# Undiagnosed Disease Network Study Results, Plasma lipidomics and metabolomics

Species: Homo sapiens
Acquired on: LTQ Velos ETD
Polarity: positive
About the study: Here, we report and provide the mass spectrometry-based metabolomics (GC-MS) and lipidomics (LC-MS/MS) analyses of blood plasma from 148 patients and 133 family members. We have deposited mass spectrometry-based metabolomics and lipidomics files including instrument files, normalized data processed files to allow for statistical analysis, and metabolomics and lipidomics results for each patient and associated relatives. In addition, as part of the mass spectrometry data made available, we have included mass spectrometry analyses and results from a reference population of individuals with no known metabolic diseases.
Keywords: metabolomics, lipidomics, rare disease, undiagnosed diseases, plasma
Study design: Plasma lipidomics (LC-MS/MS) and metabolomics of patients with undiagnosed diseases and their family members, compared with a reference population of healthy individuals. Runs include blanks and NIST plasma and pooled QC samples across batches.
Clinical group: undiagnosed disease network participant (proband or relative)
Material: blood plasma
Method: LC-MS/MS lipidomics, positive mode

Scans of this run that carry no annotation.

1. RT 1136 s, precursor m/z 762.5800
184.020 100
185.063 52
186.059 52
187.019 14
188.133 3
499.403 2
504.412 1
505.349 2

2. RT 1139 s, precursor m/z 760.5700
184.003 100
185.010 32
186.011 12
503.410 1

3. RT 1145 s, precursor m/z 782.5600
125.000 2
146.982 21
147.986 2
148.985 1
184.073 100
575.510 1
576.505 4
577.509 7
597.482 4
598.489 13
599.492 23
722.481 8
723.484 17
782.559 16

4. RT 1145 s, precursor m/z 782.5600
183.998 15
597.468 3
598.450 19
599.413 9
721.627 13
722.480 100
723.403 41

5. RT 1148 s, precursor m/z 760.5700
183.980 100
184.988 29
185.965 11
497.242 1

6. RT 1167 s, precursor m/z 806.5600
146.982 50
184.073 4
491.254 3
601.520 28
623.501 100
624.504 1
747.494 51
806.567 27

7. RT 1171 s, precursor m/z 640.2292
206.974 3
223.039 2
237.026 100
311.044 17
354.996 4
369.043 2
371.014 14
385.104 7
445.091 2
459.073 4
519.024 2
533.117 2

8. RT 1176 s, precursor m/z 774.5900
184.030 100
185.034 30
185.998 10
390.311 5
512.335 1
520.378 11
591.568 2
649.551 1
650.549 6
715.497 10
742.617 4

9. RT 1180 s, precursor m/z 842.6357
104.913 5
146.982 5
154.843 5
162.064 5
181.173 5
184.073 100
194.251 6
390.963 7
529.330 4
535.713 5
659.523 12
720.457 6
761.355 5
783.529 9
803.728 6

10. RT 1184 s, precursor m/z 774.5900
184.021 48
185.022 11
186.026 3
292.249 2
385.234 33
390.242 100
520.333 2
591.521 1
633.405 1
649.476 6
650.471 13
715.536 6
756.503 15

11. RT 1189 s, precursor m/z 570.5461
120.960 6
123.071 6
124.129 1
125.096 2
134.104 1
135.005 9
136.054 2
137.104 5
144.190 2
151.111 3
153.141 3
154.107 1
158.151 5
162.949 3
164.980 2
173.120 2
186.227 3
195.170 2
207.148 5
223.251 3
225.142 51
226.246 3
254.310 21
255.218 1
272.291 100
273.288 3
299.338 2
327.262 1
329.278 2
371.363 4
495.654 1
496.500 15
497.484 2
514.578 3
552.430 4
553.416 13

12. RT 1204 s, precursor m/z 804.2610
206.988 2
237.007 24
311.016 3
354.982 2
370.990 2
384.997 1
459.048 2
533.037 4
754.133 10
755.106 100

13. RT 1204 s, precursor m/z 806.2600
146.982 3
163.060 3
184.073 5
207.068 2
223.064 3
237.079 100
238.080 28
239.076 27
311.098 6
312.098 3
313.095 3
601.519 1
623.501 7
747.493 1

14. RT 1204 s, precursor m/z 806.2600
206.962 1
237.027 14
238.034 5
239.001 5
311.047 1
535.076 2
623.527 3
747.425 13
755.643 6
757.009 100

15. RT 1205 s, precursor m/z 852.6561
465.372 12
488.520 7
490.381 31
512.466 5
526.434 5
545.386 8
585.710 4
620.224 8
666.539 5
669.521 6
711.789 16
745.328 5
766.543 7
767.591 21
774.957 5
789.509 5
792.605 70
793.543 100
794.638 93
795.644 14
796.518 8
802.865 9
803.918 5
806.624 5
807.691 5
808.544 4
809.313 5
816.647 25
817.662 12
818.647 11
819.756 8
822.305 20
832.581 15
833.604 15
834.723 17
835.577 8

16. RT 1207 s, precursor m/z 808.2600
146.981 5
163.061 4
165.057 1
184.073 26
207.032 1
207.067 2
223.064 4
224.063 2
225.058 2
237.079 100
238.080 49
239.076 72
240.077 14
241.072 6
281.048 1
283.048 2
311.097 4
312.097 3
313.095 6
357.072 1
602.520 2
624.504 7
625.505 1
748.504 2

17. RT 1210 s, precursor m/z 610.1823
147.066 5
149.045 14
167.055 2
221.084 32
225.043 2
239.095 9
266.999 12
281.051 20
285.010 20
299.062 13
326.966 3
339.038 1
341.018 1
344.977 4
355.070 100
400.984 16
415.037 11
418.995 4
489.055 3

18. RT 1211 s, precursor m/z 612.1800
147.066 9
149.045 27
150.044 3
151.041 5
221.084 42
222.085 12
223.081 16
239.095 12
240.095 4
241.092 4
266.999 14
268.000 6
268.996 10
281.051 22
282.052 10
283.048 16
285.010 26
286.010 11
287.007 19
299.061 14
300.062 6
301.059 10
328.963 3
344.977 3
346.974 4
355.070 62
356.070 42
357.067 100
400.984 8
401.985 8
402.982 22
415.036 4
416.037 4
417.035 12
420.993 6
491.054 3

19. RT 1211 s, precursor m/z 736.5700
125.000 3
184.073 100
185.077 25
186.078 10

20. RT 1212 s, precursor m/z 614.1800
221.112 3
222.112 2
223.166 3
224.060 1
269.100 2
281.068 2
282.114 2
283.040 5
283.999 1
285.094 2
355.100 21
356.092 28
357.069 100
358.073 51
359.049 68
373.106 4
374.143 2
375.153 3
580.968 11
597.206 6

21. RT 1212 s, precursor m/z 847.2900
226.088 26
355.356 9
464.390 6
478.413 9
479.367 7
539.163 3
550.464 12
551.221 7
552.546 1
588.681 4
590.501 22
591.277 2
623.680 4
634.905 8
664.600 10
673.410 9
715.429 7
717.506 13
756.834 10
757.698 16
758.696 15
759.774 3
765.548 3
781.639 10
783.462 3
787.535 100
788.484 46
799.461 6
801.756 3
809.662 8
811.596 13
835.364 7
836.513 27
838.483 7

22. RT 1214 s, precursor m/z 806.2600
163.060 3
184.074 1
207.070 2
223.063 3
237.079 100
238.079 26
239.076 26
311.098 6
312.097 2
313.095 3

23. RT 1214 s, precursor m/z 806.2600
237.059 14
238.094 6
239.149 5
311.150 2
312.096 1
371.079 1
372.322 1
461.221 1
533.108 1
535.253 2
747.469 1
755.478 4
756.501 16
757.168 100

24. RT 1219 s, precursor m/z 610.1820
147.066 5
149.045 14
167.055 1
221.084 32
225.043 2
239.095 9
266.999 11
281.051 21
285.010 19
299.061 13
326.966 2
339.038 1
341.018 1
344.977 3
355.070 100
400.984 16
415.036 11
418.995 4
489.056 3

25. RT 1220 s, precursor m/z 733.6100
104.107 1
125.000 3
184.073 100
185.077 26
186.078 11

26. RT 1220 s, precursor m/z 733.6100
184.027 100
184.994 28
185.984 11
587.564 1
609.614 2
715.518 17

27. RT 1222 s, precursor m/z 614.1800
147.066 9
149.045 26
150.043 7
151.041 18
221.084 30
222.086 16
223.081 40
224.082 6
239.095 9
241.093 10
266.998 9
267.996 7
268.995 21
281.050 10
282.051 12
283.048 31
284.049 7
285.010 14
285.047 12
286.010 8
287.006 40
288.008 9
289.003 11
300.061 7
301.059 15
302.058 9
355.069 22
356.070 26
357.067 100
358.068 48
359.065 62
402.983 16
403.982 10
404.982 19
417.037 7
419.032 12

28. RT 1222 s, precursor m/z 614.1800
221.083 3
222.085 2
223.159 4
224.103 1
269.190 1
281.091 2
282.024 2
282.995 4
283.993 2
285.131 3
300.067 1
301.129 2
355.062 17
356.069 29
357.027 100
358.026 42
359.094 66
371.161 1
373.176 5
374.138 3
375.108 6
419.028 1
580.992 9
596.318 2
597.186 4

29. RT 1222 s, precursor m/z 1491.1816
713.485 3
731.477 56
745.531 3
760.443 87
774.482 10
863.587 2
884.543 1
914.586 2
943.486 100
1431.996 2

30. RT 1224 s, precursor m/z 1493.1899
713.616 2
714.660 4
715.572 2
730.646 2
731.558 32
732.569 50
733.576 27
745.548 1
746.677 3
747.679 2
760.585 59
761.570 85
762.565 49
774.515 4
775.655 10
776.661 4
818.711 1
846.686 1
847.579 1
863.704 1
864.709 2
865.693 1
885.595 3
915.716 1
916.875 2
943.603 42
944.610 100
945.611 72
1433.275 1
1434.074 2

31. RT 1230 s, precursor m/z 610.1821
147.065 7
149.045 18
167.055 2
207.031 1
221.084 36
225.043 2
239.095 10
266.999 16
281.051 24
285.010 26
299.061 17
326.966 4
339.039 1
341.016 1
344.977 4
355.070 100
371.100 1
400.984 20
415.036 10
418.995 5
489.055 2

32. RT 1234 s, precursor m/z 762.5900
183.974 100
184.981 30
185.983 12
378.267 1
497.283 2
498.337 1

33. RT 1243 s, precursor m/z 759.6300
184.012 100
184.993 31
186.083 8
496.318 2
635.456 1
741.543 19

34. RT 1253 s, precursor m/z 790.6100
125.000 4
127.004 1
184.073 100
185.077 42
186.078 41
187.081 9
188.082 2
790.612 1

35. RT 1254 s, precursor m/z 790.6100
183.998 100
185.028 42
186.012 40
186.954 13
188.107 2
505.399 1
523.350 1
526.412 2
527.483 2
528.527 2
649.460 3
731.467 2
747.509 3
773.482 1

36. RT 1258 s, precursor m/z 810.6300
183.986 31
185.073 3
625.455 3
626.450 19
627.439 12
749.654 15
750.448 100
751.394 63
752.147 2
792.510 4

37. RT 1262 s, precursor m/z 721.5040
152.965 5
161.106 5
184.189 100
184.827 3
345.290 10
392.232 11
395.360 12
422.296 13
449.356 13
497.241 19
504.616 10
537.731 3
553.676 5
567.528 9
579.856 6
586.030 8
591.233 4
596.693 16
597.355 62
598.514 16
607.592 3
615.633 6
621.161 8
661.615 29
663.684 11
674.790 9
675.646 8
685.466 7
686.700 34
697.126 2
703.850 15
704.617 20

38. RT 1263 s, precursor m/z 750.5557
133.953 6
146.982 100
184.073 85
185.077 18
202.057 6
242.998 7
325.888 6
390.265 6
393.074 7
551.324 7
603.530 9
604.539 30
607.384 11
625.518 17
626.518 42
636.391 7
708.806 6
731.418 6

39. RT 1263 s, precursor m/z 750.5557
184.093 12
185.008 2
361.237 2
364.247 6
387.231 3
390.300 3
392.290 2
496.321 4
603.424 4
604.497 4
607.483 2
609.473 1
625.495 63
626.488 100
663.356 13
664.522 1
707.342 1

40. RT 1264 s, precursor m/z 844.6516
110.925 2
124.998 4
135.882 2
146.982 12
154.933 2
184.073 100
277.288 2
465.675 2
495.223 3
557.574 3
639.570 7
658.161 3
661.552 13
686.442 4
736.845 2
743.424 3
758.067 2
767.691 2
785.545 19
